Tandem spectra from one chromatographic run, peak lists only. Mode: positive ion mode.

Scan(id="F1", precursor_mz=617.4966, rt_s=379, mz=[110.0651, 149.0560, 173.1115, 204.7708, 212.1264, 223.1708, 259.1300, 267.1004, 291.1494, 296.2034, 301.1439, 302.1461, 303.8416, 304.2267, 305.1752, 305.2308, 306.1808, 306.2370, 310.2814, 311.2090, 320.1266, 321.2314, 336.2529, 336.7806, 337.2518, 338.2568, 350.2350, 350.2678, 351.1767, 351.2715, 359.2108, 370.1985, 411.2572, 488.1708, 544.2009, 614.3492], intensity=[3, 3, 3, 3, 3, 3, 3, 3, 3, 3, 6, 3, 3, 54, 4, 13, 3, 3, 3, 3, 3, 3, 100, 3, 25, 8, 7, 6, 3, 3, 3, 3, 3, 3, 3, 4])

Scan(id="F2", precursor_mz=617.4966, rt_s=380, mz=[98.8943, 145.0613, 160.0668, 165.8311, 173.0691, 180.1945, 196.0563, 215.1482, 222.1503, 233.1540, 234.8586, 239.1613, 301.1425, 302.9879, 304.2247, 305.1715, 305.2309, 319.2433, 320.2269, 321.2698, 335.9601, 336.2508, 337.2551, 338.2628, 350.2733, 354.2481, 359.2099, 368.2509, 376.2029, 384.2086, 417.1962, 428.1616, 461.3000, 569.4066, 598.4184, 615.2340], intensity=[3, 2, 2, 3, 2, 2, 2, 2, 2, 2, 2, 4, 5, 2, 63, 3, 17, 3, 3, 2, 2, 100, 40, 3, 3, 3, 2, 2, 3, 2, 2, 2, 2, 3, 2, 3])

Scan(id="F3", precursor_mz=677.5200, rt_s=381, mz=[134.1131, 158.0538, 168.0587, 191.0680, 221.1474, 233.1501, 234.1942, 237.1639, 245.1343, 249.1455, 255.0734, 260.2165, 261.8081, 286.7697, 322.7591, 336.2491, 337.2547, 343.2214, 350.2302, 350.2668, 351.2358, 351.2680, 352.2238, 353.2636, 359.2186, 360.2193, 361.2329, 362.2353, 364.1416, 364.2375, 364.2844, 366.2648, 367.2114, 368.2347, 369.2446, 395.2549], intensity=[2, 3, 4, 4, 4, 3, 3, 3, 3, 3, 3, 2, 3, 3, 3, 28, 12, 4, 100, 100, 22, 22, 5, 3, 3, 5, 13, 3, 3, 3, 9, 4, 3, 3, 3, 3])

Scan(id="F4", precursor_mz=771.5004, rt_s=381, mz=[152.0592, 165.0938, 172.8754, 184.0729, 187.1123, 192.0572, 200.0727, 226.0886, 253.1033, 307.1678, 310.2731, 332.0787, 336.2559, 350.2367, 352.2432, 361.2285, 378.2593, 382.2683, 383.2206, 387.2104, 388.2457, 389.2464, 395.0193, 423.6805, 435.1828, 443.2976, 448.3045, 455.2714, 458.5300, 460.2918, 461.3393, 462.2996, 491.3495, 503.3552, 622.4529, 672.0431], intensity=[27, 28, 28, 24, 26, 29, 24, 25, 25, 28, 24, 25, 59, 48, 27, 27, 37, 33, 24, 27, 43, 32, 24, 24, 31, 24, 34, 24, 24, 42, 100, 65, 31, 27, 26, 28])

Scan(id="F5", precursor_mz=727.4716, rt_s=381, mz=[64.0494, 165.9926, 185.1329, 205.0466, 206.1195, 292.2044, 301.1547, 333.2149, 334.3493, 336.2514, 337.2565, 339.1852, 340.2266, 341.2443, 343.2140, 350.2292, 350.2693, 351.2380, 354.0609, 357.2135, 359.1994, 360.2593, 360.3084, 361.2254, 374.2522, 387.2574, 398.2599, 404.7817, 410.2497, 411.2581, 413.2714, 418.2961, 434.3445, 447.3356, 448.2865, 564.2943], intensity=[15, 16, 16, 18, 20, 16, 16, 16, 19, 100, 52, 15, 17, 19, 16, 31, 23, 20, 15, 20, 22, 15, 18, 19, 17, 15, 15, 21, 16, 16, 19, 16, 16, 15, 16, 16])

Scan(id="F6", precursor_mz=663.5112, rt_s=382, mz=[318.2390, 336.2506, 337.2535, 350.2311, 350.2643, 351.2328, 351.2650], intensity=[2, 100, 24, 41, 25, 12, 6])

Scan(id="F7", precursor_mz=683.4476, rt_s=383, mz=[123.0749, 158.9709, 160.0688, 169.0734, 204.9838, 224.7939, 233.1384, 243.1192, 257.0984, 311.2818, 319.2503, 336.2504, 337.2544, 343.4020, 348.2578, 350.2316, 350.2692, 351.2367, 351.2770, 352.2454, 353.2352, 356.2017, 358.2354, 359.2273, 361.2300, 366.1971, 368.2448, 369.2356, 372.2102, 372.2544, 373.1787, 401.2657, 406.3046, 441.1901, 558.4564, 680.4492], intensity=[17, 16, 23, 15, 14, 17, 21, 21, 17, 15, 16, 64, 37, 16, 15, 100, 22, 19, 27, 22, 17, 31, 47, 17, 19, 20, 27, 19, 39, 40, 16, 15, 15, 15, 18, 22])

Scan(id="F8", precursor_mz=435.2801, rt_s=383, mz=[122.1009, 135.0574, 172.1069, 173.7951, 182.0345, 186.1172, 193.1173, 195.0376, 202.0849, 220.1247, 224.2750, 236.1352, 256.0310, 261.8628, 263.0880, 263.1752, 275.1808, 283.0876, 294.1160, 294.6863, 296.2394, 297.2718, 299.0446, 308.2588, 333.2112, 335.1103, 335.1722, 336.2505, 337.2481, 346.2736, 368.2318, 371.0901, 379.4252, 383.9784, 394.0230, 432.2662], intensity=[23, 21, 20, 29, 22, 20, 57, 25, 22, 23, 22, 25, 24, 24, 24, 23, 26, 21, 21, 23, 21, 21, 22, 21, 20, 27, 23, 100, 73, 31, 22, 23, 24, 23, 22, 23])

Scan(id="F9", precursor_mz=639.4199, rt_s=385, mz=[79.0627, 102.0761, 156.0756, 159.1161, 184.0861, 209.0438, 227.1270, 247.8208, 254.0536, 256.2120, 270.2111, 310.2817, 311.2467, 312.2617, 317.2083, 323.2377, 324.2870, 325.1010, 326.2000, 331.1720, 336.2418, 337.1201, 350.1948, 350.2319, 350.2695, 352.2611, 359.2333, 361.2329, 364.2820, 364.3270, 365.2864, 514.8316, 557.5386, 605.2378, 620.4418, 636.3412], intensity=[23, 17, 18, 19, 19, 22, 17, 19, 20, 20, 18, 22, 18, 22, 17, 32, 55, 19, 21, 18, 100, 22, 20, 17, 39, 19, 20, 22, 76, 19, 24, 19, 17, 17, 19, 19])

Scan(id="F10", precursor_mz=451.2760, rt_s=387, mz=[78.9760, 111.1152, 125.0543, 147.1178, 149.1355, 151.0764, 156.1104, 156.1776, 165.1344, 180.1996, 182.0453, 191.1049, 192.1066, 244.0569, 251.1405, 255.2160, 266.0951, 281.1709, 296.2541, 298.1535, 305.1684, 318.0313, 319.2549, 336.2641, 337.2238, 338.2320, 340.4060, 340.7476, 351.2257, 359.1942, 364.2848, 393.2185, 413.2650, 430.3050, 448.2997, 449.2826], intensity=[29, 29, 23, 25, 25, 27, 34, 25, 23, 30, 25, 87, 39, 25, 28, 24, 25, 24, 25, 24, 24, 28, 30, 39, 33, 27, 25, 34, 23, 31, 54, 36, 23, 24, 36, 100])

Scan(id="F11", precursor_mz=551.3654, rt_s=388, mz=[86.0063, 141.0482, 157.1195, 187.1069, 199.0803, 215.0987, 221.1418, 229.1163, 234.1120, 234.1516, 236.1292, 246.1075, 255.0799, 276.2848, 287.1338, 299.8542, 332.2259, 335.1214, 335.2490, 335.7812, 336.2518, 336.3029, 337.2340, 337.2551, 386.8269, 407.2000, 408.2489, 465.2544, 482.3520, 486.8163, 490.3356, 503.8735, 529.4672, 530.3376, 548.3116, 548.3721], intensity=[10, 11, 11, 9, 11, 11, 9, 10, 9, 9, 9, 9, 9, 12, 9, 11, 9, 12, 10, 11, 100, 11, 15, 17, 10, 9, 11, 24, 11, 11, 12, 11, 9, 11, 9, 17])

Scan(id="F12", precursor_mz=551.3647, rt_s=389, mz=[93.0670, 127.9285, 143.0667, 156.0768, 177.1194, 183.1049, 198.1099, 200.1066, 209.1940, 212.8947, 215.0928, 239.1626, 246.1075, 250.2114, 251.2040, 252.1544, 254.1366, 276.1987, 296.2395, 304.2164, 318.2320, 322.1623, 332.0969, 335.2395, 336.2523, 337.2512, 366.3515, 371.1670, 392.2198, 405.8677, 425.2080, 465.2238, 477.5819, 536.3953, 547.2680, 548.3746], intensity=[7, 8, 7, 9, 8, 9, 7, 8, 7, 7, 9, 13, 15, 9, 8, 10, 8, 7, 7, 8, 17, 7, 8, 8, 100, 19, 9, 8, 11, 8, 13, 9, 8, 7, 10, 17])

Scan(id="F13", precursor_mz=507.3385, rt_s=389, mz=[105.0719, 111.0404, 117.0716, 127.0353, 135.1153, 141.0481, 173.1352, 207.0635, 215.0986, 227.1155, 245.1592, 292.0854, 296.2561, 304.2156, 307.7072, 313.1352, 314.1937, 318.2090, 324.6784, 335.2561, 336.2371, 340.2230, 341.2296, 347.2592, 347.7589, 381.1846, 406.2527, 415.3933, 416.7004, 421.2154, 435.2410, 440.1917, 446.2167, 490.4456, 504.1280, 505.2550], intensity=[58, 57, 56, 98, 76, 52, 56, 71, 57, 69, 57, 56, 100, 55, 80, 62, 98, 55, 50, 55, 64, 69, 56, 51, 51, 88, 66, 52, 49, 67, 60, 51, 49, 58, 58, 86])

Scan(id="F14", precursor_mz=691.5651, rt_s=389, mz=[230.0523, 231.0949, 233.1499, 233.1774, 250.1862, 296.0169, 304.2143, 305.2192, 318.2402, 332.2674, 336.2495, 337.2540, 347.2694, 348.2589, 350.2644, 351.2277, 351.2698, 352.2246, 352.2715, 359.2136, 361.2354, 364.2811, 365.2867, 366.2892, 368.2454, 372.2144, 375.2393, 376.2507, 377.3001, 378.2582, 380.2494, 381.2097, 382.2745, 383.2350, 389.2889, 406.2584], intensity=[3, 3, 3, 4, 3, 3, 3, 3, 4, 3, 18, 6, 4, 3, 46, 5, 10, 3, 6, 6, 6, 100, 35, 3, 3, 3, 6, 5, 3, 7, 4, 3, 5, 3, 3, 4])

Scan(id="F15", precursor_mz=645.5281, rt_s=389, mz=[221.1538, 304.2246, 305.2248, 318.2432, 324.2873, 333.2097, 334.2317, 336.2510, 337.2555, 350.2244, 350.2684, 364.2812, 365.2867], intensity=[2, 19, 6, 4, 5, 2, 2, 100, 7, 2, 3, 28, 8])

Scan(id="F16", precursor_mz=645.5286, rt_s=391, mz=[304.2235, 305.2278, 318.2414, 319.2411, 324.2895, 334.2389, 336.2501, 337.2509, 350.2285, 350.2628, 351.2327, 361.2409, 364.2822, 365.2836], intensity=[29, 3, 2, 3, 3, 2, 100, 12, 2, 3, 3, 3, 29, 12])

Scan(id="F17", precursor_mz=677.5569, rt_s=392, mz=[318.2382, 336.2514, 337.2541, 338.2562, 350.2277, 350.2642, 364.2823, 365.2850, 366.2872], intensity=[2, 100, 19, 3, 2, 3, 90, 26, 3])

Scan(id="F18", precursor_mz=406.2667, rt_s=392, mz=[105.0331, 140.0689, 143.0905, 162.0926, 180.1331, 183.0941, 193.1190, 195.0293, 197.9530, 198.0622, 208.0900, 239.7609, 251.2040, 263.1656, 280.8186, 293.1141, 298.1024, 305.2021, 307.1732, 307.2535, 318.2391, 319.2454, 324.2123, 336.2474, 346.1175, 350.2354, 350.2700, 356.1836, 360.7278, 362.1353, 364.2480, 372.2552, 388.2764, 390.2357, 392.2789, 404.2962], intensity=[9, 10, 9, 7, 7, 8, 7, 8, 9, 8, 7, 7, 8, 9, 11, 8, 7, 11, 7, 8, 100, 33, 7, 17, 7, 9, 12, 7, 8, 8, 8, 13, 12, 8, 9, 12])

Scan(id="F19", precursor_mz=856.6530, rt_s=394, mz=[274.1781, 295.1660, 307.2116, 324.2983, 364.2818, 366.2981, 388.2464, 389.2517, 417.0661, 513.3050, 514.3463, 514.8778, 515.2391, 515.3452, 516.3519, 517.3542, 518.3589, 519.3513, 539.3552], intensity=[2, 2, 2, 3, 3, 2, 18, 4, 2, 3, 3, 2, 2, 100, 48, 7, 4, 3, 3])

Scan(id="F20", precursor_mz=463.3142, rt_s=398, mz=[128.0565, 129.0720, 133.0592, 141.0454, 144.1038, 147.0019, 159.0759, 170.0371, 172.0074, 186.0951, 198.9675, 202.0279, 202.1326, 212.2094, 233.1349, 243.1063, 251.0804, 263.1564, 264.8174, 268.1474, 299.1913, 319.8152, 336.2509, 352.2573, 362.3883, 364.2812, 365.2825, 366.2910, 373.2394, 378.8702, 392.3213, 416.2729, 444.2712, 444.8922, 461.3009, 461.3972], intensity=[6, 8, 6, 7, 7, 6, 6, 7, 6, 6, 6, 7, 6, 7, 8, 6, 7, 9, 7, 11, 6, 7, 7, 6, 7, 100, 29, 9, 8, 6, 7, 7, 10, 7, 10, 7])

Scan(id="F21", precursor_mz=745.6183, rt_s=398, mz=[101.8972, 160.0715, 192.1325, 242.0276, 275.2219, 299.1610, 324.2857, 327.0343, 331.2241, 336.2497, 355.2669, 358.2277, 364.2810, 365.2823, 366.2732, 386.3031, 387.2669, 401.2793, 402.2936, 403.2995, 404.2456, 404.3118, 405.2422, 405.3120, 405.9348, 406.1554, 406.2145, 406.2874, 407.2521, 407.2927, 407.3201, 408.2386, 434.3169, 449.2307, 576.9003, 742.3904], intensity=[5, 5, 5, 5, 8, 6, 21, 5, 11, 11, 5, 9, 100, 26, 8, 6, 6, 5, 22, 7, 9, 75, 13, 31, 5, 5, 7, 26, 5, 7, 5, 5, 7, 5, 6, 5])

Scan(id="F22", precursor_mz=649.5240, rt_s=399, mz=[104.0276, 142.0851, 143.0901, 145.0945, 191.9779, 207.2116, 209.1962, 209.2250, 219.0211, 222.2018, 242.9603, 248.1434, 251.1980, 280.2011, 284.0756, 304.2214, 305.1595, 305.2229, 306.2278, 308.2248, 311.2072, 313.2575, 318.2448, 319.2387, 324.2902, 324.8747, 325.2897, 326.2940, 336.1521, 336.2496, 337.2522, 338.2589, 350.2563, 364.2802, 365.2844, 436.1743], intensity=[2, 11, 3, 2, 2, 2, 2, 2, 3, 3, 2, 2, 4, 3, 2, 2, 3, 4, 2, 3, 3, 2, 4, 3, 78, 2, 25, 6, 3, 100, 21, 5, 2, 18, 9, 2])

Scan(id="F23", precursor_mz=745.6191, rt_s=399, mz=[152.0293, 241.0840, 266.1759, 275.2166, 277.1817, 293.1160, 301.1710, 316.2198, 324.2890, 331.2258, 336.2522, 337.2531, 339.3914, 342.1685, 350.2280, 356.2477, 364.2830, 365.2830, 366.2961, 373.2815, 380.2504, 384.0826, 384.2887, 402.2152, 402.2920, 403.2911, 404.3123, 404.4113, 405.2407, 405.3172, 406.2465, 406.2881, 407.2563, 407.2891, 433.2820, 571.3826], intensity=[5, 6, 6, 5, 5, 6, 5, 7, 6, 7, 14, 6, 6, 5, 9, 8, 100, 20, 7, 5, 5, 6, 6, 6, 19, 8, 67, 5, 13, 14, 14, 17, 9, 9, 5, 5])

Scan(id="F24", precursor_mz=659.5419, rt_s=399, mz=[109.9371, 141.0193, 165.0907, 194.9482, 201.0191, 206.1189, 207.2548, 254.2024, 255.2666, 262.1166, 296.2493, 315.2402, 316.2218, 318.2378, 319.2130, 320.2563, 321.2599, 324.2913, 325.2947, 336.2473, 337.2505, 343.2351, 347.2177, 348.3125, 350.2612, 356.3629, 361.7746, 363.9544, 364.1572, 364.2819, 365.2829, 366.2880, 380.2542, 396.2611, 529.7401, 656.4363], intensity=[2, 2, 4, 2, 3, 2, 2, 2, 2, 2, 3, 3, 4, 18, 2, 3, 5, 12, 2, 12, 3, 2, 3, 2, 9, 2, 2, 3, 3, 100, 21, 7, 3, 2, 2, 3])

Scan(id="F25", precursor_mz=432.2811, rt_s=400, mz=[60.0751, 115.1518, 115.9305, 138.1366, 153.1011, 159.1009, 173.1277, 174.1516, 180.1005, 181.1704, 185.1340, 230.1089, 234.1021, 255.1076, 277.3004, 286.0615, 291.2144, 295.1742, 296.1701, 318.2509, 336.1959, 341.0631, 346.2709, 351.2306, 364.2821, 365.2856, 366.2957, 371.2425, 372.2203, 375.2220, 398.2245, 400.2287, 415.7693, 417.2599, 429.3264, 430.2694], intensity=[6, 4, 6, 6, 7, 5, 10, 5, 5, 5, 12, 5, 5, 5, 5, 5, 6, 4, 6, 5, 5, 5, 8, 5, 100, 31, 9, 8, 4, 5, 5, 5, 7, 5, 5, 5])

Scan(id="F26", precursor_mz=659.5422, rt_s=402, mz=[116.9382, 195.8699, 211.0666, 245.1502, 256.1652, 296.2455, 316.2230, 318.2405, 319.1608, 319.2174, 320.2577, 321.1668, 322.2671, 324.2886, 336.2514, 336.2906, 343.1592, 346.2705, 350.2291, 350.2657, 363.7701, 364.1764, 364.2828, 365.2836, 366.2758, 389.9140, 657.3572], intensity=[2, 2, 2, 2, 3, 2, 11, 12, 3, 5, 3, 2, 4, 3, 11, 3, 3, 3, 4, 3, 2, 2, 100, 9, 3, 2, 3])

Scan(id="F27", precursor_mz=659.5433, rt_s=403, mz=[182.0810, 209.2110, 230.8013, 235.7590, 249.1859, 296.2626, 316.2201, 317.2101, 318.2367, 319.1677, 319.2329, 322.2717, 324.2911, 335.2449, 336.2482, 339.2213, 345.2150, 346.2726, 350.2569, 364.1223, 364.2819, 365.2856, 366.2758, 380.4375, 386.2591, 442.2564, 477.7902, 655.3874], intensity=[2, 2, 2, 2, 2, 4, 7, 3, 18, 7, 5, 7, 5, 4, 8, 3, 2, 2, 2, 2, 100, 20, 4, 2, 3, 2, 2, 2])

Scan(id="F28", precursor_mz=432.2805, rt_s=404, mz=[138.9334, 142.0875, 155.9664, 173.1284, 194.9180, 209.1707, 210.1246, 224.1736, 233.1839, 239.1755, 251.1754, 255.2065, 256.1837, 257.9962, 259.2028, 260.2035, 264.0540, 312.1953, 316.1851, 316.2665, 323.2560, 328.1768, 329.2231, 334.2180, 336.2470, 352.2678, 353.2634, 364.2824, 365.1750, 365.2809, 366.2635, 371.2318, 377.6941, 399.2229, 415.2104, 429.3055], intensity=[5, 5, 6, 4, 7, 6, 5, 5, 5, 5, 4, 8, 5, 5, 5, 6, 6, 7, 7, 6, 5, 6, 4, 5, 11, 5, 6, 100, 5, 32, 9, 5, 4, 5, 5, 5])

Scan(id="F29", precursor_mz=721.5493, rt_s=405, mz=[64.0237, 98.1018, 143.8981, 149.1352, 156.0603, 163.1496, 168.0644, 181.1167, 181.1547, 244.2243, 247.1597, 277.1311, 289.1359, 315.7313, 316.2251, 324.2945, 334.2352, 336.2583, 350.2256, 360.3183, 364.2816, 365.2863, 376.2796, 377.2565, 377.2852, 377.9714, 378.3239, 380.2406, 381.1864, 381.2461, 382.2482, 383.2500, 409.2386, 531.9314, 575.2753, 701.4434], intensity=[4, 4, 4, 4, 4, 6, 21, 4, 5, 4, 4, 4, 4, 4, 5, 4, 6, 6, 5, 4, 63, 18, 5, 5, 6, 4, 6, 100, 5, 16, 13, 5, 4, 6, 4, 4])

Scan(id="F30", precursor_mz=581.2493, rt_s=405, mz=[61.9999, 188.1338, 188.9536, 235.1719, 267.1181, 270.3170, 296.2510, 324.2824, 334.2305, 336.2481, 346.1019, 346.2683, 350.1755, 353.0378, 362.2475, 364.2807, 365.0940, 365.2824, 366.2603, 366.2876, 367.2675, 390.2814, 396.3835, 427.2421, 450.2134, 458.2512, 501.2414, 503.1944, 503.2270, 519.2277, 519.2418, 520.2393, 537.2437, 546.2372, 562.2987, 579.3416], intensity=[5, 5, 5, 7, 4, 7, 8, 5, 7, 5, 4, 5, 5, 4, 5, 100, 6, 29, 8, 8, 5, 4, 4, 5, 4, 5, 6, 6, 5, 5, 5, 6, 7, 6, 5, 13])

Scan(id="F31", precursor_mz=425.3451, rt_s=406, mz=[90.8793, 109.0968, 120.0965, 131.0852, 136.0764, 153.0556, 155.0724, 163.1418, 170.1112, 187.1496, 194.1568, 196.0952, 205.1563, 233.1421, 235.1714, 239.8462, 251.1645, 278.1823, 283.1581, 284.1557, 301.1551, 310.2386, 324.2533, 325.2547, 334.2350, 335.2359, 351.2387, 352.2467, 353.2514, 364.2849, 380.2466, 381.2613, 404.2397, 407.3264, 423.2866, 425.3400], intensity=[8, 7, 7, 7, 8, 7, 7, 8, 7, 10, 8, 9, 7, 7, 11, 7, 18, 9, 11, 7, 7, 7, 31, 11, 46, 9, 9, 100, 37, 19, 30, 8, 7, 16, 9, 10])

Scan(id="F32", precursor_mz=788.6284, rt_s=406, mz=[160.0697, 364.2831, 365.2860, 429.3045, 444.3052, 445.2497, 445.3131, 446.3111, 447.3180, 448.3192, 449.2643, 449.3178, 451.3149, 452.2738, 743.5152], intensity=[2, 15, 5, 4, 2, 2, 4, 3, 100, 25, 4, 7, 2, 2, 2])

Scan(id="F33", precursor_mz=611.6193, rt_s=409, mz=[97.9880, 142.0866, 145.1070, 150.1438, 155.8374, 170.1149, 175.9349, 213.9619, 214.0930, 219.2253, 219.8032, 222.1908, 225.2204, 246.2888, 257.9296, 259.1296, 267.1194, 270.3124, 271.3176, 296.2542, 296.7161, 297.2655, 312.2484, 313.2532, 319.2143, 324.2906, 325.1845, 325.2961, 326.2937, 336.2531, 364.2844, 377.2540, 442.7052, 459.6776, 580.1813, 609.3938], intensity=[5, 12, 8, 6, 5, 9, 7, 5, 5, 5, 5, 6, 7, 5, 6, 6, 7, 49, 11, 20, 5, 13, 9, 6, 6, 100, 5, 31, 8, 7, 7, 6, 6, 6, 6, 7])

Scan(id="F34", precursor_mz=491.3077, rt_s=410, mz=[80.1120, 107.0496, 128.9455, 155.1098, 161.8213, 181.0983, 194.0906, 198.0867, 200.0329, 222.0388, 254.2153, 296.2672, 297.1610, 312.0823, 312.2792, 316.2271, 318.2370, 322.1401, 352.2611, 356.2659, 361.1240, 378.2585, 382.3492, 405.2722, 412.3193, 413.2492, 419.1854, 421.2416, 433.3031, 443.7638, 445.2870, 448.2372, 453.3021, 473.3477, 488.3512, 489.3152], intensity=[32, 38, 35, 36, 35, 37, 40, 33, 40, 35, 32, 40, 35, 43, 35, 36, 53, 33, 35, 33, 34, 35, 41, 74, 33, 33, 34, 34, 33, 33, 36, 100, 34, 34, 55, 60])

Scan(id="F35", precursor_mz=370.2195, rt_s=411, mz=[91.0578, 121.0297, 121.0735, 122.0588, 123.1187, 136.0812, 143.1234, 146.0742, 159.0281, 161.9806, 169.0574, 170.0759, 170.1252, 175.0036, 195.1816, 214.0396, 216.1382, 222.1839, 242.9012, 257.2385, 259.7888, 293.1932, 294.2311, 306.2799, 308.1399, 311.2738, 330.2052, 335.2321, 336.2371, 351.2342, 351.2864, 352.2084, 352.2502, 353.2550, 360.2618, 368.2675], intensity=[60, 48, 58, 43, 87, 60, 44, 44, 42, 51, 42, 50, 53, 42, 53, 51, 44, 57, 64, 47, 48, 44, 46, 50, 44, 46, 47, 100, 45, 68, 45, 44, 93, 56, 47, 70])

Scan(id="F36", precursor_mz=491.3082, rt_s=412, mz=[98.0999, 106.0631, 110.0331, 113.0556, 114.0588, 139.0598, 149.1012, 163.1580, 195.0509, 205.0772, 231.9601, 266.0590, 295.2083, 299.2192, 305.1540, 316.1843, 318.2364, 319.2399, 330.2414, 343.2534, 358.7637, 365.1513, 374.2163, 377.4534, 381.2949, 398.2721, 399.2577, 401.2586, 405.2530, 406.2753, 414.2771, 448.2469, 461.3370, 473.3283, 475.3212, 488.2617], intensity=[54, 62, 58, 62, 58, 53, 72, 72, 55, 58, 59, 59, 55, 62, 54, 71, 59, 69, 54, 60, 65, 54, 68, 55, 94, 63, 56, 69, 100, 54, 63, 76, 59, 59, 58, 72])

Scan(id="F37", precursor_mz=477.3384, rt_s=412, mz=[68.9663, 119.0911, 128.0609, 135.0801, 172.9691, 204.9803, 227.1747, 237.1999, 247.1286, 254.2309, 255.2951, 282.2000, 305.0725, 311.1685, 315.1659, 318.2508, 336.2461, 337.2402, 352.2672, 358.7599, 362.2818, 364.2773, 365.2164, 365.2464, 366.1674, 372.6817, 379.3232, 405.2410, 412.2865, 416.2426, 445.2865, 460.3362, 461.3096, 474.2795, 474.3758, 475.3090], intensity=[30, 26, 28, 33, 24, 24, 30, 25, 27, 24, 24, 26, 25, 24, 27, 37, 37, 27, 24, 31, 27, 100, 27, 25, 24, 25, 27, 24, 29, 28, 27, 25, 25, 34, 24, 70])

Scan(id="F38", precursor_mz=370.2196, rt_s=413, mz=[121.0693, 129.0585, 151.9485, 155.8395, 157.0992, 161.0021, 185.9784, 189.1237, 209.0669, 221.1503, 222.1872, 236.8142, 244.0506, 253.1313, 258.2901, 271.1608, 271.1870, 277.1913, 304.8609, 308.2675, 310.2639, 323.7138, 332.2147, 333.2506, 334.2137, 334.2401, 335.2362, 336.2496, 350.2269, 351.2449, 352.2555, 353.2555, 354.3673, 367.2911, 368.2481, 368.2711], intensity=[28, 28, 33, 28, 30, 30, 31, 34, 42, 46, 29, 34, 33, 32, 29, 31, 32, 29, 32, 33, 34, 36, 46, 29, 42, 58, 100, 52, 36, 67, 59, 32, 29, 69, 31, 41])

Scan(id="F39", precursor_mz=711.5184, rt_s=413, mz=[334.2361, 335.2386, 336.2471, 346.2744, 364.2823, 365.2849, 366.2671, 367.2671, 370.2120, 371.2144, 372.2096], intensity=[6, 3, 3, 2, 100, 37, 9, 4, 23, 3, 7])

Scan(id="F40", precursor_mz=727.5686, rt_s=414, mz=[160.0662, 178.0777, 249.1619, 257.1112, 257.2900, 274.9262, 301.1506, 318.2499, 333.2274, 336.2507, 337.2992, 338.2595, 350.2273, 356.2430, 364.2791, 365.2855, 366.2615, 367.2427, 369.7872, 370.2141, 371.2084, 372.2329, 378.2750, 380.2516, 381.2664, 382.2578, 385.1882, 386.1940, 386.2678, 387.2689, 388.2536, 390.2704, 391.3130, 419.2548, 556.3974, 727.5753], intensity=[100, 11, 12, 13, 10, 11, 12, 16, 13, 36, 11, 25, 10, 13, 70, 50, 18, 10, 13, 30, 11, 14, 11, 13, 18, 32, 10, 12, 21, 22, 12, 23, 11, 10, 11, 22])

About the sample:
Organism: Cyanobacteria
Acquired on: maXis
Sample: method: maXis instrument
Project: Cyanobacterial collection Plate31
